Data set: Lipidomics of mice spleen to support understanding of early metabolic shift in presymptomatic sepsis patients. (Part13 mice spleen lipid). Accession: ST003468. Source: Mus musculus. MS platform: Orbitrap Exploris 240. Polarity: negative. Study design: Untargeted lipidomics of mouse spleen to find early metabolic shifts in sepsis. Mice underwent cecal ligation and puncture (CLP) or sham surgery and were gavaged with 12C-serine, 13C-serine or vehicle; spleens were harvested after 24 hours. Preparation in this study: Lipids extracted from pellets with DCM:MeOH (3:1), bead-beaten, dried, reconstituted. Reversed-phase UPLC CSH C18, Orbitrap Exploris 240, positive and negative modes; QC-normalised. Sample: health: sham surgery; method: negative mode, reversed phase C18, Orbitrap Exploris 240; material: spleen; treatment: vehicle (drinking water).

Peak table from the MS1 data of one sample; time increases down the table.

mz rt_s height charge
790.596 791 3.0e5 -
1102.188 792 4.6e5 -
201.071 792 4.1e5 -
1212.266 792 4.0e5 -
877.207 792 3.5e5 -
1213.253 792 3.4e5 -
955.120 792 2.9e5 -
227.493 792 2.3e5 -
800.625 792 7.2e5 1
1203.132 792 5.7e5 1
1063.137 792 5.7e5 1
953.124 792 4.7e5 -
1153.188 792 4.6e5 -
752.559 792 4.4e5 -
884.637 792 4.0e5 -
880.529 792 3.7e5 -
937.109 792 3.5e5 -
1241.139 792 3.1e5 -
372.901 792 3.1e5 -
1145.162 792 2.8e5 -
1236.148 792 2.6e5 -
242.943 793 6.7e5 -
1194.155 793 4.5e5 1
636.558 793 3.8e5 -
874.511 793 2.7e5 -
1085.220 794 3.6e5 1
1239.141 794 3.3e5 -
1227.151 794 3.1e5 -
991.203 794 3.5e5 1
1037.196 794 2.0e5 -
707.527 794 1.8e5 -
1112.115 794 1.6e5 -
1381.856 795 4.2e5 1
662.573 795 3.4e5 1
1002.102 795 2.1e5 -
898.151 795 1.1e5 -
1201.121 796 2.3e5 1
652.544 796 1.7e5 -
494.245 796 1.3e5 -
346.017 796 1.2e5 -
1085.127 796 7.9e5 -
1088.131 796 5.1e5 -
843.659 796 4.9e5 1
1291.169 796 4.7e5 -
764.559 796 3.1e5 -
846.562 796 2.5e5 1
377.273 796 1.8e5 -
817.644 797 4.5e5 1
794.570 797 4.3e5 1
1212.157 797 2.7e5 -
1162.052 797 2.3e5 -
1222.183 797 2.2e5 1
1171.089 797 1.8e5 -
911.649 797 1.8e5 -
1161.217 798 5.7e5 1
820.584 798 4.4e5 1
1221.186 798 1.8e5 -
239.949 798 1.5e5 -
263.889 798 1.3e5 -
885.635 798 1.2e5 -
205.989 798 1.2e5 -
1356.842 798 1.2e5 -
1040.212 798 1.1e5 -
1104.086 798 9.9e4 -
1005.168 798 7.3e5 1
770.570 798 5.6e5 1
857.674 798 3.9e5 1
950.165 798 2.9e5 1
949.164 798 2.8e5 -
972.188 798 2.2e5 -
1294.162 798 1.9e5 1
1041.202 798 1.3e5 1
965.129 798 1.1e5 -
1057.224 798 1.0e5 1
842.628 799 6.0e5 1
493.242 799 3.6e5 -
869.647 799 3.4e5 1
299.002 799 2.5e5 -
261.892 799 2.1e5 -
504.135 799 1.8e5 -
838.557 799 1.4e5 -
231.932 799 1.4e5 -
868.643 799 1.2e5 -
920.643 799 3.5e5 1
219.845 799 3.3e5 -
207.837 799 1.9e5 -
805.594 799 1.6e5 -
215.868 799 1.5e5 -
217.866 799 1.2e5 -
231.918 799 1.1e5 -
221.025 800 3.0e5 -
492.109 800 1.6e5 -
229.920 800 1.5e5 -
221.842 801 2.3e5 -
205.840 801 1.8e5 -
688.588 801 3.6e5 -
747.384 801 1.2e5 -
1292.168 802 4.4e5 -
1290.171 802 4.4e5 -
609.557 803 3.7e5 1
